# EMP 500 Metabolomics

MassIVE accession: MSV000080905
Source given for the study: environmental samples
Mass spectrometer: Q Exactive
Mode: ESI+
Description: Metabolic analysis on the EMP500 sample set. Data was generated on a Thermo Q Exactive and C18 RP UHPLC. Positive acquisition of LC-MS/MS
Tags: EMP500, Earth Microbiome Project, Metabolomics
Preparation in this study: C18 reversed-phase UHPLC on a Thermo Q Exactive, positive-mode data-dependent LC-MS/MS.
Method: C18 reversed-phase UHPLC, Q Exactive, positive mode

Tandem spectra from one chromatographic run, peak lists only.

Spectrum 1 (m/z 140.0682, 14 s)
136.0011   338
118.0349   23
117.9905   404
100.0244   75
99.9798   35
82.9450   990
80.9480   999
58.9538   137

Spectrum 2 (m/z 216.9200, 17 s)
170.9079   77
152.8972   189
134.8866   270
116.1070   209
102.9704   20
98.9189   25
90.9767   256
84.9598   98
82.9450   47
80.9480   999
76.0759   121
74.9312   43

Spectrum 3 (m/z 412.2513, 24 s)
366.9373   28
314.9487   62
229.1582   249
185.1035   33
184.1003   999
183.0067   33
91.1230   124

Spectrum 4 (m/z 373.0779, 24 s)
369.0570   22
351.0458   412
333.0348   166
287.0832   35
269.0735   38
255.0210   110
254.0381   23
249.0310   39
237.0107   71
232.0249   32
231.0211   999
213.0105   595
195.0002   34
56.9654   26

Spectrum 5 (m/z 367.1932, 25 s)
321.0336   186
303.0244   84
243.0208   281
231.0206   369
225.0112   103
213.0109   239
204.9354   59
184.1005   240
183.0069   999
164.9896   63
162.8495   48
91.9270   45
56.9654   70
55.9810   44

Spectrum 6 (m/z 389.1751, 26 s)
367.0168   39
342.9677   74
269.0367   88
251.0269   114
231.0217   23
206.0821   244
204.9333   33
179.0348   27
161.0245   999

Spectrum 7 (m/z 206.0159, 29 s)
206.0165   32
201.0105   281
183.0000   999
164.9893   200
146.9787   22
122.9426   27
104.9318   97
103.9240   41
100.0758   20
71.9521   28

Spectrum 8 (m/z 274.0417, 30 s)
270.0405   50
269.0366   999
252.0294   21
251.0262   720
233.0166   37
232.9287   55
187.0639   112
169.0537   70
102.0917   44
84.9602   36
56.9653   65

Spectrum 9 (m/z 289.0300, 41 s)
284.0251   50
280.0530   56
266.0143   549
261.0298   80
257.0365   287
248.0047   60
239.0259   126
177.0218   69
161.0260   127
143.0154   95
131.9744   451
113.9638   999
72.9378   71
56.9656   48

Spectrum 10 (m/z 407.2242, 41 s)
399.1403   67
370.6727   57
263.0063   61
257.0369   999
245.0365   97
239.0264   305
237.9071   80
210.1156   111
209.0223   308
198.1169   70
197.0223   145
84.0004   62
83.0862   102
63.9302   61

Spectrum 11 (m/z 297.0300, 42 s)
280.0519   199
274.0219   60
268.0535   70
262.0424   133
257.0365   999
256.0526   284
253.0924   60
245.0365   266
239.0258   448
238.0424   157
227.0263   71
168.9405   34
139.9822   295
56.9654   90

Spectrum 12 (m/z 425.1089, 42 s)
403.0772   433
402.0925   61
385.0675   143
339.1145   65
321.1048   57
275.0479   28
258.0398   28
257.0367   999
245.0366   65
239.0261   383
83.0857   78
56.9654   21

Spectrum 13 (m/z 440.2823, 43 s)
271.7431   28
254.0154   39
243.1743   138
232.0979   241
198.1160   904
187.0401   999
91.1235   121
89.1075   28

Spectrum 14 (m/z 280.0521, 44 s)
280.0521   349
275.0467   63
262.0419   306
258.0401   42
257.0366   999
239.0261   494
235.0819   59
175.0647   34
149.0234   45
56.9652   114

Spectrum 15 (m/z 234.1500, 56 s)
234.1486   81
228.9615   43
217.0715   70
210.9509   73
189.1308   46
121.0683   999
114.0915   880
113.9639   45
88.0218   22
84.9600   58
79.0214   143
65.0060   141
57.0704   45

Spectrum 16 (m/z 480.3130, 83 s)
225.1311   45
224.1317   999
212.1319   444
81.9410   45
73.0419   36

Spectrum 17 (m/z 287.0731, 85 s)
283.0519   194
282.0677   167
277.0625   46
270.1489   71
265.0415   104
264.0577   124
259.0522   999
241.0419   400
240.9098   54
177.0798   137
155.0502   369
97.9916   45
74.9756   172
56.9653   712

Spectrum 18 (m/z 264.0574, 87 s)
264.0570   50
260.0554   42
259.0522   999
246.1499   34
241.0418   423
240.9093   75
222.8993   21
177.0800   92
175.0643   42
133.0683   211
84.9599   20
74.9757   68
56.9653   602

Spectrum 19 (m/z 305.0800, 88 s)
283.0492   44
282.0676   260
277.0620   62
264.0574   183
260.0549   35
259.0522   999
241.0418   385
223.0312   29
177.0793   57
122.0191   35
115.9641   57
113.9638   54
74.9757   53
56.9653   274

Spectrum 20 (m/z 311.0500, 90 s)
294.0682   241
276.0579   134
271.0520   999
270.0683   263
267.1097   188
265.0923   135
259.0522   97
253.0419   395
252.0572   107
185.1355   79
183.1210   94
139.9822   239
74.9756   33
56.9653   158

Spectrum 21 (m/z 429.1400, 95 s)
407.1084   264
389.0978   72
343.1462   40
325.1357   30
277.0623   65
260.0558   34
259.0522   999
241.0418   417
223.0315   25
85.1014   37
56.9652   42

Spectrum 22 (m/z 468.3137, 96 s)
309.0705   25
297.0675   70
280.0339   25
279.0555   23
257.1895   109
213.1344   28
212.1317   999
201.0560   141
125.8860   22
91.1229   112

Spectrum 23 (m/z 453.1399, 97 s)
449.1196   21
432.1133   21
431.1085   328
413.0984   123
367.1472   60
349.1364   44
289.0617   75
271.0522   999
259.0526   48
253.0416   318
97.1012   185
55.0548   21

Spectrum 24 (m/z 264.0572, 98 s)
264.0582   63
259.0522   999
246.1868   66
246.1493   179
241.0417   460
240.9103   102
223.0382   182
198.1439   167
177.0798   64
142.0813   76
128.0659   38
122.0193   281
115.0579   37
56.9653   422

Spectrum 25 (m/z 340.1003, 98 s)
294.0681   407
289.0634   82
276.0573   298
272.0555   48
271.0522   999
259.0532   43
253.0418   346
189.0797   20
74.0967   148
56.9653   122

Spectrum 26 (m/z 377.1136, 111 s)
377.1136   94
267.0574   143
250.0495   36
249.0467   999
231.0362   150
148.9582   33
129.0732   115
87.0264   37
84.9597   131

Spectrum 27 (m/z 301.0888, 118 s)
296.0833   104
291.0783   62
278.0731   77
273.0678   999
255.0574   345
216.1230   47
202.1075   46
193.1389   61
191.0957   87
143.0943   49
123.1169   74
102.0913   82
74.9756   70
56.9653   539

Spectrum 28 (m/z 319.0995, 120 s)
296.0833   255
291.0783   70
282.1852   52
278.0731   147
273.0678   999
255.0572   359
191.0959   54
161.0997   174
161.0790   74
160.0872   100
159.0839   227
122.0193   107
113.9636   84
56.9653   278

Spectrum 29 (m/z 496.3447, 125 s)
493.4076   133
492.4040   446
311.0829   480
293.0742   262
271.2040   65
232.1693   97
226.1476   999
225.0548   61
124.8587   57
93.0788   49
57.0705   43

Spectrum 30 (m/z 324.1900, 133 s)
306.1837   21
164.0985   174
163.0951   929
162.1030   352
161.0997   999
111.1170   26
109.1012   26
79.0015   30
77.0058   43
69.0702   123

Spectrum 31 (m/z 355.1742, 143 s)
310.0986   98
292.0888   81
287.0835   549
269.0725   173
195.0817   999
183.0816   651
183.0643   132
182.0717   220
181.0683   330
175.1153   133
175.0956   132
174.1030   201
173.0997   646
56.9653   90

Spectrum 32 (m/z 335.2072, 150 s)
317.1766   51
316.1736   97
241.1432   45
240.1384   85
198.1280   40
176.1188   44
175.1153   999
173.0997   125
163.1152   90
161.0996   146
93.0369   50
83.0857   46
79.0214   48
69.0702   63

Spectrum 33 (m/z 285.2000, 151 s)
285.2037   999
270.1805   207
269.1772   479
256.1654   278
255.1617   655
243.1574   166
242.1532   561
241.1460   431
229.1418   101
228.1384   341
227.1294   83
226.1228   110
214.1226   146
200.1067   134

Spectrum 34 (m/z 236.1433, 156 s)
236.1435   999
221.1410   30
219.1382   11
218.1541   58
212.0992   8
207.1251   6
206.1177   5
194.1174   15
180.1018   50
176.1068   6

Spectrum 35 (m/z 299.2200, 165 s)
299.2190   999
284.1959   182
283.1927   361
277.0777   259
270.1808   249
269.1770   510
257.1729   127
256.1675   418
255.1615   482
242.1530   264
241.1457   250
228.1383   152
214.1227   113
101.0420   110

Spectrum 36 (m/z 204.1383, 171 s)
204.1364   999
189.1148   163
186.1279   215
162.1279   158
162.0915   109
161.0837   237
151.1484   105
148.1122   277
134.0965   116
109.1012   113
95.0856   368
81.0701   131
79.0016   142
69.0702   135

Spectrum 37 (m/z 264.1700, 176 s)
249.1515   47
246.1277   220
241.1230   32
224.1165   69
223.1129   999
218.1908   31
204.1747   59

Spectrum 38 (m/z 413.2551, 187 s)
226.1344   54
225.1311   805
224.1184   24
223.1152   38
214.1344   60
213.1311   999
202.1342   39
201.1310   675
189.1309   176
163.1483   45
95.0856   49
81.0700   39
77.0058   35

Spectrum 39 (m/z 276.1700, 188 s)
261.1750   86
258.1855   301
246.1269   76
236.1165   74
235.1131   999
234.1857   99
234.1491   120
232.1127   96
230.1897   110
74.0967   155

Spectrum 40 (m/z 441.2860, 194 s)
239.1468   239
238.1344   31
237.1303   41
228.1503   72
227.1468   999
216.1508   54
215.1469   615
204.1504   26
203.1467   112
177.1640   33
133.0683   29
95.0856   43
83.0857   37
81.0701   27

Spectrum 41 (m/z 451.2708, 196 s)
249.1300   236
238.1339   58
237.1303   811
235.1153   58
227.1467   144
225.1296   58
223.1152   45
216.1505   76
215.1469   999
203.1466   152
131.0856   57
109.1013   45
95.0856   45
77.0059   52

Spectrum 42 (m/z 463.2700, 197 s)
261.1306   99
250.1331   50
249.1296   653
239.1466   54
238.1329   34
237.1299   426
235.1152   68
228.1501   85
227.1467   999
215.1468   464
210.0915   48
203.1466   113
202.1229   43
95.0856   63

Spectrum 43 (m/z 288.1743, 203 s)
250.1315   82
249.1284   999

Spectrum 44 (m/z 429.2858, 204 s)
228.1498   66
227.1466   999
215.1467   191
203.1466   159
95.0855   46
81.0700   21

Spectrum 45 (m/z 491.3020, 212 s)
275.1465   116
264.1495   81
263.1458   999
253.1618   121
251.1454   356
249.1309   53
242.1659   43
241.1621   588
230.1665   76
229.1621   939
224.1075   53
217.1621   105
109.1012   48
95.0855   50

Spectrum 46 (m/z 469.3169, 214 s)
253.1620   178
242.1656   71
241.1620   999
240.1368   22
230.1657   41
229.1621   510
228.1382   24
217.1619   59
216.1383   26
191.1793   26
109.1012   33
95.0855   35

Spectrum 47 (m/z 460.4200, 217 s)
245.2669   68
244.2635   999
244.1689   110
243.1581   41
243.0839   44
241.1622   49
237.1309   32
231.1562   38
230.1663   35
229.1622   81
217.1621   106
71.0858   33
62.0605   89
57.0703   39

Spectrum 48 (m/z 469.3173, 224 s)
265.1619   56
254.1678   21
253.1620   360
242.1661   67
241.1622   999
229.1622   254
228.1383   24
217.1623   177
109.1012   47
105.0699   21
95.0855   51
81.0700   27

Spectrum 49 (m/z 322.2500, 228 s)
322.2532   999
304.1691   6
280.1693   21
277.1617   12
266.1546   6
135.0804   7

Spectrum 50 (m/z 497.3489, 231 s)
268.1817   83
267.1778   812
256.1822   86
255.1779   999
254.1534   58
244.1832   55
243.1780   621
242.1537   95
231.1779   289
230.1542   103
123.1169   43
109.1013   54
97.1013   42
95.0856   47

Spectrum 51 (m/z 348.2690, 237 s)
348.2696   999
331.2431   16
330.3158   6
330.2227   7
330.1846   11
275.1793   16
261.1632   9
247.1493   6
135.0804   5
121.0647   5
95.0856   6
69.0703   6

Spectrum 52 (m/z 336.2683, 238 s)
336.2686   999
318.1847   9
294.1849   12
291.1778   7
135.0803   6

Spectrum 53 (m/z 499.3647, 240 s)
270.1973   76
269.1934   999
268.1817   48
267.1776   57
257.1938   329
256.1827   63
255.1778   131
244.1840   41
243.1777   216
231.1778   321
123.1168   46
109.1012   49
97.1012   41
95.0855   45

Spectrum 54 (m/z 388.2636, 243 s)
388.2663   999
373.2400   8
370.2559   9
359.2235   7
345.2077   7
306.1844   12
298.3094   10
292.1687   8
278.1538   7
117.0547   6
109.1012   7
95.0855   7
81.0701   7
69.0701   8

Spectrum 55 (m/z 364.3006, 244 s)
364.2999   999
346.2538   12
333.2453   17
308.2010   9
279.1612   10
266.1540   12
265.1456   9
252.1385   14
251.1802   9
238.1247   9
109.1013   12
95.0856   15
81.0702   14
69.0702   10

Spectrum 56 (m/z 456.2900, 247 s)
456.2838   999
439.2828   24
438.3346   30
438.2813   121
420.3272   26
269.1930   19
240.1742   23
238.2157   23
226.1593   31
212.1437   27
198.1283   20
95.0856   21
81.0701   22
69.0702   22

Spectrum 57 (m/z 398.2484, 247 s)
398.2488   999
383.3151   14
383.2234   14
381.2491   27
380.3340   14
369.2991   9
369.2097   12
123.1173   13
109.1011   19
97.1016   10
95.0857   24
83.0857   13
81.0700   19
69.0702   16

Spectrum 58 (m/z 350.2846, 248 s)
350.2848   999
332.2006   12
308.2002   9
163.1116   5
149.0962   6
135.0804   8
121.0649   6
95.0855   5

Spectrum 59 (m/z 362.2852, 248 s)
362.2855   999
345.2590   12
344.3321   9
344.2012   13
320.2004   5
289.1954   8
275.1801   6
135.0809   6
121.0650   7
109.1015   6
95.0857   7
81.0701   8
69.0702   5

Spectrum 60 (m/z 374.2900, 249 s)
374.2860   999
357.2593   16
356.3323   12
356.2020   11
346.2152   8
301.1947   16
287.1795   11
261.1643   10
119.0492   16
109.1014   10
101.0711   8
95.0856   11
81.0699   7
69.0701   9

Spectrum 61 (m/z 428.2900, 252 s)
428.2946   999
413.2713   18
411.2823   10
399.2566   10
396.2905   15
385.2391   9
378.2803   9
123.1168   12
119.0857   9
109.1014   10
101.0710   18
95.0857   17
81.0703   13
59.0609   9

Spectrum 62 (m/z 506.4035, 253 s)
274.2166   188
269.1933   33
263.2196   94
262.2166   999
257.1937   322
256.1691   49
251.2199   86
250.2167   844
246.1974   35
245.1936   361
238.2160   41
97.1012   53
83.0857   42
69.0701   35

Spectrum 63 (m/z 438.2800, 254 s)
438.2799   999
423.2564   7
421.2662   8
420.3175   12
420.2599   7
409.2397   8
382.2196   8
368.2034   6
240.1381   5
101.0711   16
95.0855   8
83.0856   7
81.0700   6
69.0702   6

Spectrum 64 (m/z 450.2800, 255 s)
450.2803   999
435.2556   11
432.3261   22
432.2738   7
431.3134   8
421.2426   9
368.2021   7
105.0702   9
101.0711   21
95.0855   10
81.0701   10
69.0703   9
59.0609   8
59.0497   10

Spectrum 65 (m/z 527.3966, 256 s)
295.2099   29
284.2115   86
283.2092   999
282.1893   41
281.1937   42
271.2106   101
270.1910   36
269.1935   68
257.1937   88
245.1936   245
109.1013   29
97.1013   32
95.0856   32
69.0703   28

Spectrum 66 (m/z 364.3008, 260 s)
364.3009   999
346.2169   19
336.2318   6
322.2169   9
172.1123   8
163.1122   8
158.0967   6
149.0963   9
135.0806   9
121.0650   10
109.1013   6
95.0856   10
81.0700   7
59.0609   9

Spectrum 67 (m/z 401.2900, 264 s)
401.2932   999
257.1184   8
256.1154   13
242.1002   7
135.0805   6
109.1013   12
101.0709   10
97.1013   8
95.0856   12
83.0858   11
81.0701   9
69.0702   14
59.0609   7
57.0704   8

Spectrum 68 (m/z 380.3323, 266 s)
380.3326   999
363.3082   9
339.1779   12
239.1796   10
225.1643   9
185.1328   10
172.1120   15
171.1175   11
123.1168   11
109.1014   14
101.0710   15
83.0858   10
81.0701   16
69.0702   12

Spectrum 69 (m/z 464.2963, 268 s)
464.2953   999
449.2704   9
446.3404   17
368.2034   8
276.2308   8
123.1170   7
109.1012   9
101.0711   25
95.0855   12
83.0857   8
81.0703   8
59.0610   14

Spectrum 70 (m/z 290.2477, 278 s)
290.2475   999
290.1547   138
289.2354   60

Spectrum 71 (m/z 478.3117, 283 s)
478.3098   999
101.0711   25
69.0702   5
59.0608   13

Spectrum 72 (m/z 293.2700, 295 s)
293.2665   999
163.1480   19
163.0575   18
149.1330   23
149.0420   44
135.1166   27
123.1168   25
121.1013   30
109.1013   36
107.0855   24
95.0856   36
81.0702   27
69.0702   22
57.0704   23

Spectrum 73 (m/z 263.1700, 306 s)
263.1667   999
249.1471   55
248.1434   851
235.1352   41
234.1279   131
233.1191   21
222.1279   87
221.1193   54
220.1126   36
208.1123   225
207.1038   23
194.0966   116
180.0800   23
57.0699   22

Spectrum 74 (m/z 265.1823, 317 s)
265.1825   999
251.1625   58
250.1590   683
237.1491   99
236.1435   684
224.1434   107
223.1348   52
222.1281   201
210.1280   102
209.1192   33
208.1120   65
196.1120   56
194.0962   32
182.0965   44

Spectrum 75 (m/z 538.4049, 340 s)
538.4037   999
395.4031   14
300.3082   54
299.3049   143
283.2824   230
282.2780   703
281.2942   189
215.1502   18
101.0712   34
89.0594   26
80.9481   24
59.0609   29

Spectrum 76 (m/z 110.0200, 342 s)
97.0096   46
96.0093   101
90.9477   21
88.0043   80
87.0042   999
86.0065   39
77.9990   85
72.9374   27
70.0655   22

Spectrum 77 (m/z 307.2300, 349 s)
307.2306   999
292.2058   128
278.1893   177
264.1736   222
251.1645   51
250.1589   312
236.1441   219
222.1280   144
208.1127   28
200.9680   22
196.1129   24
141.9017   25
138.9061   45
80.9480   774

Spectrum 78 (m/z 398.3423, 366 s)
398.3412   999
357.3193   35
199.0726   21
103.0565   13
97.1011   18
96.8657   13
95.0856   17
71.0858   18
69.0703   14
57.0703   27

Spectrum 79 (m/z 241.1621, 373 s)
241.1623   999
214.2744   37
201.1312   66
191.1794   49
135.1176   44
109.1015   52
95.0858   70
69.0835   29

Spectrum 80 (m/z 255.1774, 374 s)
255.1782   999
239.1506   65
215.1472   128
205.1960   65
199.0658   65
109.1013   139
95.0857   108
87.0440   94
79.9961   54

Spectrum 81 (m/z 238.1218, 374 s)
238.1228   999
230.2080   33
220.1107   52
178.0978   50
148.9465   36
136.0867   41
105.0697   43
89.0598   56
76.9661   32
73.0286   47

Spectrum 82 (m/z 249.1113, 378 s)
249.1099   55
162.0428   999
157.8034   30

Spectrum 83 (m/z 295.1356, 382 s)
295.1351   999
252.9207   30
131.8713   26
119.1275   28

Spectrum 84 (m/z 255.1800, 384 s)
255.1781   999
239.1491   51
184.0829   51
135.1167   49
133.0867   55
109.1017   74
95.0859   115
87.0956   49
70.9479   54

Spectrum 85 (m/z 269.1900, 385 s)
269.1938   999
123.1171   72
114.0815   81
95.0855   105

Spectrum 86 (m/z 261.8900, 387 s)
201.8639   154
194.0115   999
176.0006   267
170.9955   231

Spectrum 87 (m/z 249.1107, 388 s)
249.1102   31
207.1243   35
190.0962   32
162.0428   999
139.0279   26
100.8693   21
81.0703   30
59.0495   22

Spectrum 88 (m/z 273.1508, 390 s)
273.1513   999
258.1282   174
232.0694   49
215.9565   24
120.8561   29
85.9274   21

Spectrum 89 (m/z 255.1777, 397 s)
255.1781   999
226.8165   73
215.1475   97
190.0480   79
153.1594   70
146.9844   75
109.1015   96
87.0445   80

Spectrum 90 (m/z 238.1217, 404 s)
238.1225   999
220.1136   66
179.0936   112
178.0984   104
115.0834   53
89.0599   93
71.9975   55

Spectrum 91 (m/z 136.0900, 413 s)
136.0869   999
96.0450   183
95.0606   189
94.0652   308
79.0216   154
54.0344   149
